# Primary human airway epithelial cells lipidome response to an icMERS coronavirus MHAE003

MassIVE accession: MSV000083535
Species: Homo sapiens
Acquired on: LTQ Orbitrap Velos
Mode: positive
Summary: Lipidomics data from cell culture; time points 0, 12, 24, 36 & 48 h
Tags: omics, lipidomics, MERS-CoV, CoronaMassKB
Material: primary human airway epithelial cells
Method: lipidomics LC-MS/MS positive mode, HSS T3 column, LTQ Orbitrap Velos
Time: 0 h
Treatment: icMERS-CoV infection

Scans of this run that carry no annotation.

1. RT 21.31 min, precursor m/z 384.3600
366.4359,1.00
367.3975,0.22
103.1241,0.07
227.0817,0.07
337.4017,0.07
175.1360,0.06
349.6649,0.04
338.4034,0.04
296.3599,0.03
324.3759,0.03
328.1742,0.03
364.6535,0.02
262.3146,0.02
282.2516,0.02
258.2838,0.02
272.2114,0.02
244.2205,0.02
325.4047,0.01
267.2955,0.01
310.3638,0.01
334.7927,0.01
327.3219,0.01
255.3134,0.01
240.2708,0.01
329.2364,0.01

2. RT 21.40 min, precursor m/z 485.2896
133.1506,1.00
351.3484,0.43
467.5132,0.38
169.1038,0.17
333.3271,0.15
466.4744,0.13
147.1839,0.10
441.4420,0.10
335.3182,0.10
429.4263,0.10
468.5490,0.09
187.1723,0.08
421.5137,0.07
363.3400,0.06
279.2292,0.05
358.4214,0.05
422.4536,0.05
427.3837,0.05
139.1743,0.04
442.4639,0.04
359.3753,0.04
151.0385,0.04
123.1594,0.04
315.0482,0.03
284.3508,0.03
261.3051,0.03
153.0933,0.03
424.5164,0.03

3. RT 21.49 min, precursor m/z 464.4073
464.4070,1.00
352.2819,0.18
309.2760,0.09
197.1510,0.02
156.1384,0.01
335.2924,0.01

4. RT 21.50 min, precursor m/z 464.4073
352.4367,1.00
353.0870,0.13
447.4209,0.10
429.4664,0.03
351.2583,0.03
310.3094,0.02
301.2980,0.02
418.7596,0.02
156.1824,0.02
456.0637,0.01
420.6624,0.01
401.3767,0.01
223.2116,0.01
431.6549,0.01

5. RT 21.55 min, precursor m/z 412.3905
395.4113,1.00
394.4872,0.90
367.4015,0.29
349.4093,0.17
348.4303,0.13
352.4087,0.11
393.4692,0.10
356.3940,0.09
377.4490,0.08
269.2438,0.08
286.2725,0.06
338.3295,0.05
376.4378,0.05
290.3068,0.05
355.4169,0.05
353.3980,0.04
267.3156,0.04
396.2882,0.04
379.7811,0.03
184.2167,0.03
304.8204,0.03
337.3995,0.03
368.2501,0.03
249.2959,0.02
155.0309,0.02
285.3300,0.02
149.1139,0.02

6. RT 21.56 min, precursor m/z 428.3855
410.4937,1.00
411.4438,0.49
382.6563,0.21
285.3479,0.16
372.4535,0.14
325.3593,0.13
340.9333,0.12
319.1497,0.12
392.6728,0.09
373.1313,0.07
381.7135,0.06
354.3691,0.06
315.3399,0.05
351.3903,0.05
400.3667,0.05
366.4308,0.05
129.1590,0.05
203.0740,0.04
140.1730,0.03
288.2179,0.03

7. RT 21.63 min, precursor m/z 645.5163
601.7222,1.00
533.5491,0.87
508.5748,0.13
627.6469,0.10
433.4729,0.08
444.5080,0.08
490.6797,0.08
407.4463,0.06
589.6427,0.06
532.6292,0.06
545.6914,0.05
600.6819,0.04
615.6579,0.04
628.5944,0.04
626.7955,0.03
587.6542,0.03
582.5832,0.03
602.6202,0.03
464.5159,0.03
525.3862,0.03
138.1698,0.03
477.5841,0.03
378.4086,0.03
573.6315,0.02
334.4074,0.02
559.6296,0.02
534.3822,0.02
519.6929,0.02

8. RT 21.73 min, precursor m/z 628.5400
583.5167,1.00
628.5394,0.66
460.4117,0.13
283.2632,0.09
473.3828,0.04
598.5400,0.03
133.0860,0.03
140.1434,0.02
541.4805,0.01

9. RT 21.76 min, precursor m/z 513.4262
495.5364,1.00
496.5266,0.54
395.3851,0.27
457.4881,0.26
455.4256,0.22
450.5341,0.18
468.5442,0.13
481.5155,0.13
467.4234,0.11
425.4061,0.10
327.3958,0.09
477.7298,0.09
456.7737,0.09
439.4214,0.08
437.5362,0.08
307.3633,0.08
435.3924,0.08
412.4477,0.08
328.3444,0.07
469.4762,0.07
397.4662,0.07
494.6840,0.07
391.4747,0.06
429.4528,0.06
383.3780,0.06
401.2955,0.06
295.3651,0.05
427.4543,0.05

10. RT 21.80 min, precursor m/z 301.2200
301.2159,1.00
217.1221,0.27
135.0803,0.03
216.1143,0.03
201.1273,0.03
283.2054,0.02
203.1066,0.02
149.0597,0.02
153.1275,0.02
245.1533,0.02
231.1378,0.02
189.0909,0.02
179.1428,0.01
227.1430,0.01
121.1014,0.01
123.0805,0.01
161.1325,0.01
140.1434,0.01
137.1321,0.01
175.1116,0.01
189.1276,0.01
95.0492,0.01
95.0855,0.01
188.0830,0.01
109.1012,0.01
135.1166,0.01
123.1165,0.01
149.0962,0.01

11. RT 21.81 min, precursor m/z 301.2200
217.2280,1.00
283.3382,0.38
201.2350,0.26
245.2787,0.16
135.1503,0.11
259.3270,0.08
264.1170,0.06
137.1630,0.03
245.9042,0.03
284.2866,0.02
121.1243,0.02
213.2640,0.02
265.2553,0.02
292.6840,0.01
203.9238,0.01
177.2213,0.01
202.1609,0.01
199.1565,0.01
147.1727,0.01

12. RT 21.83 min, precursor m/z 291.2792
207.2576,1.00
109.1320,0.98
123.1607,0.93
203.2515,0.54
205.2533,0.53
233.2792,0.50
149.0151,0.40
135.1647,0.35
234.2785,0.23
206.2048,0.18
248.2831,0.11
161.1176,0.10
236.1586,0.10
123.8693,0.09
220.2011,0.09
180.1001,0.09
149.8638,0.08

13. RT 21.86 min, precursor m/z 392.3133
374.4225,1.00
262.2546,0.66
250.2959,0.26
375.3913,0.11
221.2557,0.10
276.2890,0.07
261.2600,0.06
347.4097,0.06
220.2638,0.06
373.4575,0.05
222.2762,0.05
308.3015,0.05
192.2095,0.04
236.2217,0.04
264.2760,0.03
164.1733,0.03
263.1801,0.03
149.0708,0.03
206.2431,0.02
280.2413,0.02
207.2110,0.02
290.3501,0.02
279.2748,0.02
150.0356,0.02
357.3924,0.01
307.3466,0.01
350.4042,0.01
178.2034,0.01

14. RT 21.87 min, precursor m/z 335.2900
317.3641,1.00
279.3148,0.11
109.1429,0.07
251.2654,0.07
151.1439,0.07
318.3337,0.06
265.2717,0.06
179.1993,0.06
137.1265,0.06
223.2142,0.06
307.3672,0.05
149.0995,0.05
221.2367,0.05
195.2293,0.05
275.2674,0.05
209.1903,0.04
193.2073,0.04
237.2749,0.04
191.1696,0.04
235.2657,0.04
233.1536,0.03
205.2357,0.03
81.0600,0.03
163.1540,0.03
293.3091,0.03
187.2352,0.03
219.2249,0.03
239.2566,0.03

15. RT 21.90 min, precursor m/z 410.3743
393.4809,1.00
353.4196,0.67
335.4174,0.19
363.6504,0.16
307.3483,0.15
325.8026,0.15
296.2998,0.15
270.3300,0.14
279.3378,0.14
177.1953,0.12
244.3012,0.11

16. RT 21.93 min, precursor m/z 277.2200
259.2970,1.00
151.1714,0.44
203.2529,0.39
175.1965,0.37
177.2233,0.30
189.2049,0.30
135.0936,0.26
221.2462,0.25
193.2067,0.24
179.2306,0.14
163.1873,0.13
191.2435,0.11
192.2193,0.11
260.0941,0.07
146.1677,0.04
138.0588,0.02
193.8801,0.02
222.1308,0.02
204.1322,0.02
164.1439,0.02
189.9892,0.01
135.9148,0.01
258.2933,0.01
124.8493,0.01

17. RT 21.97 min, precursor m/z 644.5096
532.5503,1.00
600.6842,0.77
446.5239,0.36
490.5316,0.34
531.5708,0.16
488.5769,0.14
571.6436,0.13
629.6719,0.12
507.5281,0.11
626.6422,0.10
432.4874,0.10
307.3105,0.10
585.6611,0.09
572.6663,0.09
558.5986,0.08
334.3724,0.08
462.5478,0.07
395.4050,0.07
514.6156,0.07
544.7145,0.06
557.5939,0.05
588.6068,0.05
528.7030,0.05
614.5961,0.05
461.4839,0.05
491.5088,0.04
601.3571,0.04
570.6792,0.04

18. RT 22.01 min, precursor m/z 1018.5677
777.6707,1.00
1001.8921,0.92
1001.1620,0.92
833.8263,0.90
933.6373,0.60
493.5061,0.51
875.7930,0.41
915.0116,0.28
549.6070,0.26
931.8918,0.24
984.0084,0.23
594.7472,0.21
864.0131,0.15
960.6692,0.15
856.2809,0.14
977.0396,0.14
848.1299,0.13
956.4956,0.13
839.9086,0.13
983.2490,0.12
770.6719,0.12
899.5944,0.11
502.4799,0.11
705.9093,0.11
972.5150,0.11
805.5759,0.10
740.6307,0.10
886.9879,0.10

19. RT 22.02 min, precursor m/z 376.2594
334.9160,1.00
359.3597,0.95
320.3033,0.89
319.2883,0.76
302.2890,0.69
348.3849,0.52
330.4050,0.31
203.9947,0.30
318.3761,0.29
209.1738,0.26
331.4048,0.24
248.2552,0.24
123.1591,0.21
151.1509,0.19
292.3637,0.18
250.2679,0.18
234.1873,0.17
341.3555,0.15
263.2622,0.13
316.3171,0.13
262.3287,0.13
304.2260,0.13
280.2146,0.13
149.1865,0.12
332.3830,0.12
207.1250,0.12
190.1822,0.11
206.1784,0.10

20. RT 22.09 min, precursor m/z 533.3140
421.4984,1.00
515.6269,0.49
475.5589,0.15
473.5583,0.12
477.4505,0.10
514.7056,0.09
516.5400,0.09
488.6861,0.06
422.5204,0.05
392.4526,0.04
501.5301,0.04
459.5151,0.04
525.1270,0.04
476.5276,0.04
503.7840,0.03
489.6850,0.03
505.7174,0.03
474.6797,0.03
483.5453,0.02
431.2424,0.02
457.6831,0.02
375.4353,0.02
251.2901,0.02
499.6013,0.02
502.7363,0.02
524.0504,0.02
184.1962,0.02
486.6524,0.02

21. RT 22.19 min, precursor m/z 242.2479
224.1721,1.00
225.2445,0.43
200.1487,0.31
128.1463,0.12
156.1890,0.07
82.0320,0.07
114.1096,0.06
168.2123,0.06
185.9448,0.05
170.1544,0.05
171.0836,0.05
142.8225,0.03
226.0121,0.03
149.1387,0.02
165.0908,0.02
205.1688,0.02
160.2042,0.02

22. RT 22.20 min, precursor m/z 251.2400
233.2777,1.00
154.1586,0.12
137.1761,0.10
125.1642,0.07
163.1753,0.06
111.1331,0.06
177.2031,0.06
234.1982,0.06
97.1094,0.05
135.1695,0.05
165.1965,0.04
95.1228,0.04
107.0943,0.04
151.1974,0.04
139.1228,0.03
121.1346,0.02
113.1415,0.02
195.2191,0.02
181.2144,0.02
99.1320,0.02
223.2080,0.01
81.0590,0.01
209.1902,0.01

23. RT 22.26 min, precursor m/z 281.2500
264.3273,1.00
207.2378,0.31
179.1594,0.28
221.2219,0.22
123.0940,0.19
155.1507,0.18
169.1462,0.16
183.2256,0.14
85.1061,0.08
127.1621,0.08
264.9507,0.08
167.1947,0.07
184.1121,0.07
139.1665,0.07
149.1427,0.07
113.1056,0.06
166.1278,0.06
169.9823,0.06
141.0800,0.06
205.2356,0.05
175.1333,0.04
191.2321,0.04

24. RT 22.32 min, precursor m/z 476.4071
364.4392,1.00
209.2298,0.04
308.3633,0.01

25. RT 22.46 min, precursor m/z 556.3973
104.1071,1.00
184.0733,0.38
556.3992,0.15
124.9998,0.04
444.3448,0.01

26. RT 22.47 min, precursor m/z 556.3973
538.5999,1.00
539.6151,0.97
444.5103,0.50
497.5015,0.38
493.5343,0.36
470.5275,0.35
537.5959,0.29
371.3801,0.28
498.5534,0.24
513.5954,0.23
496.5079,0.19
511.5513,0.19
495.5700,0.17
184.2132,0.15
475.6651,0.15
524.5773,0.14
500.5530,0.14
521.6017,0.14
481.5773,0.12
510.7990,0.11
547.1943,0.10
455.5018,0.09
499.5726,0.09
229.2679,0.07
520.6610,0.07
480.5816,0.07
401.4642,0.07
471.4635,0.07

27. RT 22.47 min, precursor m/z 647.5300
647.5302,1.00
492.3986,0.15
535.4069,0.08
491.3925,0.05
380.2739,0.04
534.3994,0.03
379.2685,0.03
422.3467,0.03
423.3504,0.02
519.4125,0.02
544.4647,0.02
557.4721,0.02
184.0729,0.01
630.5243,0.01
140.1434,0.01
518.4086,0.01
632.5068,0.01

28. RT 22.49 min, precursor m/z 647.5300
630.7411,1.00
557.6978,0.34
534.6415,0.30
535.6326,0.27
492.5932,0.26
491.6021,0.16
629.8110,0.13
533.6576,0.05
556.6514,0.04
631.6890,0.04
519.6083,0.03
379.4318,0.03
380.4555,0.03
493.5740,0.02
490.6892,0.02
545.7285,0.02
617.6946,0.02
518.6889,0.02
544.6859,0.02
543.6213,0.02
561.6720,0.01
591.6073,0.01
558.7669,0.01
475.5752,0.01
587.6680,0.01
632.6882,0.01

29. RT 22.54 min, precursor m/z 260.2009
186.0878,1.00
150.0881,0.89
162.0990,0.79
136.1308,0.65
138.1649,0.63
183.1917,0.62
163.1733,0.58
142.1754,0.49
137.1423,0.46
218.2794,0.39
169.1853,0.38
190.2399,0.37
171.1455,0.33
155.0558,0.33
185.1674,0.30
231.2402,0.26
161.1113,0.26
198.2013,0.18
160.1096,0.17
178.0523,0.16
123.0842,0.15
113.8702,0.10

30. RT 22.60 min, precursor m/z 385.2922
367.4166,1.00
329.1998,0.40
368.3647,0.22
217.2095,0.18
301.3384,0.10
241.2588,0.07
259.2841,0.06
343.3763,0.06
357.3739,0.06
311.3274,0.06
203.1995,0.05
189.2253,0.04
315.3392,0.04
215.2373,0.04
245.2647,0.04
283.3177,0.04
149.1239,0.03
273.2778,0.03
243.2741,0.03
207.2541,0.03
135.1375,0.03
341.3857,0.03
231.1644,0.03
321.3415,0.03
338.3373,0.03
171.2218,0.03
287.3332,0.02
261.0604,0.02

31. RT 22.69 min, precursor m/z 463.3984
351.3714,1.00
309.3719,0.27
445.5175,0.10
352.0776,0.05
391.4646,0.05
419.3894,0.05
446.3489,0.03
197.2253,0.03
448.4904,0.02
401.3599,0.02
405.4198,0.02
444.4899,0.02
418.4161,0.02
420.3905,0.02
407.3142,0.02
402.3391,0.01
349.4330,0.01

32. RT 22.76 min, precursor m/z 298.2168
98.0874,1.00
142.0870,0.26
242.2630,0.19
140.1728,0.17
100.1276,0.13
184.0466,0.12
215.9741,0.12
69.0982,0.11

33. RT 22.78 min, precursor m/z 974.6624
957.9342,1.00
957.2972,0.12
675.6357,0.04
913.7986,0.03
415.4542,0.02
869.8016,0.02
437.4051,0.02
525.5261,0.02
587.6515,0.01
543.5205,0.01
393.4006,0.01
569.6198,0.01
481.4914,0.01
719.6202,0.01
631.7831,0.01
959.0466,0.01

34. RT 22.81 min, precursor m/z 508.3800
396.4265,1.00
490.5594,0.57
491.5040,0.45
406.3750,0.36
421.4494,0.18
241.2181,0.13
489.5911,0.11
240.2161,0.10
450.5462,0.10
452.2204,0.09
184.1996,0.07
449.4970,0.06
448.5274,0.06
397.3295,0.06
181.1215,0.04
445.5395,0.04
199.2520,0.03
434.7136,0.03
283.2528,0.03
379.4511,0.03
462.5400,0.03
475.7318,0.03
499.3706,0.03
424.4360,0.02
478.7207,0.02
407.4424,0.02
435.4732,0.02
125.1521,0.02

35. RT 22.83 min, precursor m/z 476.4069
458.5499,1.00
431.4106,0.98
433.4419,0.76
459.5065,0.76
415.3969,0.63
420.4223,0.58
333.2776,0.16
402.4407,0.08
416.4193,0.08
432.3996,0.06
421.4899,0.05
291.3493,0.04
412.6721,0.04
181.1019,0.04
252.2741,0.04
435.1991,0.03
456.9346,0.03

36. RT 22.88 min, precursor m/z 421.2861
421.2856,1.00
266.2842,0.70
258.1852,0.69
220.1696,0.38
267.2876,0.28
202.1225,0.15
404.2583,0.09
200.1069,0.05
164.1070,0.05
201.1148,0.04
155.0102,0.03
376.2592,0.03
140.1434,0.02
139.0727,0.02
109.1012,0.01
123.1168,0.01
127.0727,0.01
365.2235,0.01
95.0856,0.01
149.0597,0.01
216.1014,0.01
111.1169,0.01
403.3532,0.01
97.1014,0.01

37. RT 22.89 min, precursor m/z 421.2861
258.3210,1.00
404.4377,0.22
258.9491,0.12
155.1057,0.11
376.4641,0.10
202.2490,0.08
365.4363,0.08
200.1977,0.05
299.3611,0.04
123.1370,0.02
139.1184,0.02
140.0767,0.02
405.3472,0.01
191.2147,0.01
171.1907,0.01

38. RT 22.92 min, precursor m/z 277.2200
175.1813,1.00
203.2534,0.55
165.1950,0.39
135.1295,0.39
163.1657,0.20
175.7982,0.16
149.1253,0.14
179.2253,0.11
235.2515,0.08
204.1030,0.07
163.8270,0.03
149.8082,0.03
107.1358,0.02
111.9352,0.02
222.0440,0.02
153.0200,0.02
161.9521,0.02
234.2044,0.02
166.2169,0.01
180.1277,0.01
121.1314,0.01

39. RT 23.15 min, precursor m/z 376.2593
358.3979,1.00
320.2960,0.33
359.3352,0.21
302.3507,0.12
254.2651,0.06
316.3928,0.05
318.3787,0.04
149.1640,0.04
303.2438,0.04
209.2474,0.04
177.1839,0.04
123.1574,0.04
331.3141,0.03
207.2424,0.03
304.3513,0.03
250.2383,0.03
191.2421,0.03
344.4199,0.03
249.3081,0.03
341.3461,0.03
194.0049,0.03
210.1753,0.03
253.3176,0.03
305.3018,0.02
233.2418,0.02
153.1994,0.02
208.2241,0.02
301.3358,0.02

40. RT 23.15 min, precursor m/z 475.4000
475.3990,1.00
363.2736,0.37
321.2757,0.19
345.1249,0.13
209.1507,0.10
363.1354,0.09
401.1872,0.09
289.0620,0.08
460.3752,0.06
307.0725,0.06
419.1973,0.05
403.3536,0.04
140.1069,0.03
292.2026,0.02
291.2290,0.02
283.2633,0.02
149.0597,0.01
307.1071,0.01
284.2658,0.01
109.1012,0.01
95.0857,0.01
347.2904,0.01
289.2115,0.01
123.1172,0.01
404.3123,0.01
205.1221,0.01
348.2536,0.01
269.0921,0.01

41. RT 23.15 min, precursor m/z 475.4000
419.3185,1.00
363.4182,0.46
457.5338,0.17
466.3967,0.16
460.5417,0.09
467.1067,0.08
419.9344,0.07
364.4090,0.05
403.4787,0.04
401.3331,0.03
362.7887,0.02
458.5100,0.02
429.5258,0.02
415.4769,0.01

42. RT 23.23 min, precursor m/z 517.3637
499.5866,1.00
500.4824,0.27
461.5237,0.22
459.5348,0.21
498.6901,0.13
481.5388,0.11
457.5309,0.11
508.4058,0.09
460.7400,0.08
443.5028,0.08
471.5625,0.06
485.5639,0.06
373.4578,0.05
475.5741,0.04
414.2919,0.04
458.5488,0.04
474.5122,0.04
482.5670,0.04
354.8875,0.03
417.5120,0.03
445.4799,0.03
249.3122,0.03
502.6874,0.03
455.8225,0.03
419.6577,0.02
509.2015,0.02
431.5244,0.02
501.3874,0.02

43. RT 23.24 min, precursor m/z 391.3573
149.1352,1.00
279.2691,0.66
109.1421,0.44
151.1829,0.42
97.1247,0.41
374.3645,0.26
125.1105,0.24
167.1184,0.21
307.3660,0.21
113.1407,0.21
137.1702,0.18
205.2524,0.12
149.9368,0.11
121.1574,0.09
334.8666,0.08
306.3322,0.06

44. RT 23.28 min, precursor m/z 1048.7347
1031.9581,1.00
309.3848,0.52
353.4321,0.08
441.4700,0.07
310.0697,0.06
723.7545,0.04
485.4685,0.04
987.9792,0.03
1032.7478,0.03
397.4272,0.02
529.5287,0.02
573.5287,0.02
617.6951,0.02
943.9360,0.02
661.7015,0.01
1030.2852,0.01
351.4331,0.01
749.8596,0.01

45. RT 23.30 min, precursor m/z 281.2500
263.2990,1.00
264.3006,0.29
197.2030,0.15
151.1939,0.14
207.1324,0.12
183.2249,0.12
246.2863,0.10
165.1310,0.10
225.2788,0.09
179.1888,0.09
169.1554,0.09
137.1374,0.09
123.1514,0.08
211.2440,0.08
109.1009,0.07
155.1245,0.05
141.1070,0.04
153.0320,0.04
95.1139,0.03
127.1072,0.03
239.2689,0.03
221.2174,0.03
125.1488,0.03
180.2068,0.02
149.1861,0.02
236.2030,0.02
265.0374,0.02
198.1122,0.02

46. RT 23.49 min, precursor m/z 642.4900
489.5459,1.00
569.6132,0.75
557.6221,0.63
612.6818,0.55
530.5435,0.39
556.6276,0.29
624.6879,0.26
627.6237,0.22
488.5777,0.15
526.6129,0.14
586.6205,0.13
445.4484,0.11
570.5577,0.08
555.6339,0.08
490.5514,0.07
596.6983,0.07
457.4588,0.06
487.5837,0.05
625.7202,0.05
475.5548,0.05
529.5148,0.04
377.3477,0.04
611.7922,0.03
154.1085,0.03
515.5467,0.03
545.4657,0.02
541.5779,0.02
527.7285,0.02

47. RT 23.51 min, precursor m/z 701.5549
643.6804,1.00
665.7419,0.44
589.5803,0.43
683.6624,0.42
641.6343,0.42
684.6542,0.24
640.6710,0.24
588.6706,0.22
638.6923,0.17
669.5749,0.13
642.7488,0.12
625.6124,0.10
603.7454,0.10
645.6646,0.09
501.6508,0.09
656.6710,0.08
390.4301,0.08
644.7722,0.07
615.7963,0.07
607.6168,0.07
371.2977,0.07
682.7812,0.06
477.7251,0.06
557.5598,0.06
516.7601,0.06
673.6907,0.06
561.6978,0.05
665.0457,0.05

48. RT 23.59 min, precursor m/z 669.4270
199.1691,1.00
171.1379,0.96
200.1724,0.33
172.1413,0.30
184.1702,0.17
102.0914,0.14
669.4179,0.12
369.1806,0.09
376.2625,0.08
583.2569,0.08
518.3725,0.08
283.2587,0.07
123.1166,0.06
278.9902,0.06
453.8632,0.06
225.2364,0.06
162.9221,0.05
446.2198,0.05
104.0032,0.05
212.1144,0.05
167.9787,0.05
311.1475,0.05
115.9613,0.05

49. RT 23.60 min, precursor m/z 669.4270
475.5471,1.00
517.8298,0.58
651.6309,0.53
199.1903,0.42
171.1457,0.40
639.4750,0.35
611.6883,0.34
610.7014,0.29
518.5142,0.28
609.5148,0.26
652.6737,0.23
613.4328,0.22
618.4376,0.19
571.6801,0.18
519.2785,0.17
376.1560,0.15
476.7742,0.15
619.3011,0.13
595.6370,0.13
200.2037,0.13
650.9136,0.12
556.6603,0.12
508.4390,0.11
557.5684,0.11
584.6165,0.10
653.7213,0.10
501.5478,0.10
477.5188,0.09

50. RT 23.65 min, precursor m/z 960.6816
943.9235,1.00
309.3806,0.61
943.1384,0.12
353.3995,0.09
441.4193,0.06
635.6071,0.03
485.4314,0.03
899.8689,0.03
310.3127,0.03
397.3911,0.02
944.7634,0.02
529.5503,0.02
942.2366,0.02
573.6055,0.02
855.8151,0.01

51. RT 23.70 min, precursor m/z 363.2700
345.4230,1.00
209.2315,0.44
307.3323,0.38
291.3549,0.17
251.2803,0.14
123.1359,0.12
305.3756,0.11
247.2632,0.11
109.0774,0.09
265.3246,0.08
193.1964,0.08
205.2576,0.08
346.4242,0.07
235.2855,0.07
348.3602,0.07
303.3253,0.07
165.2006,0.06
344.4265,0.06
195.2002,0.05
219.2533,0.05
237.2817,0.04
225.2159,0.04
163.1945,0.04
95.1227,0.04
177.2126,0.04
149.1447,0.04
137.1703,0.04
287.2486,0.04
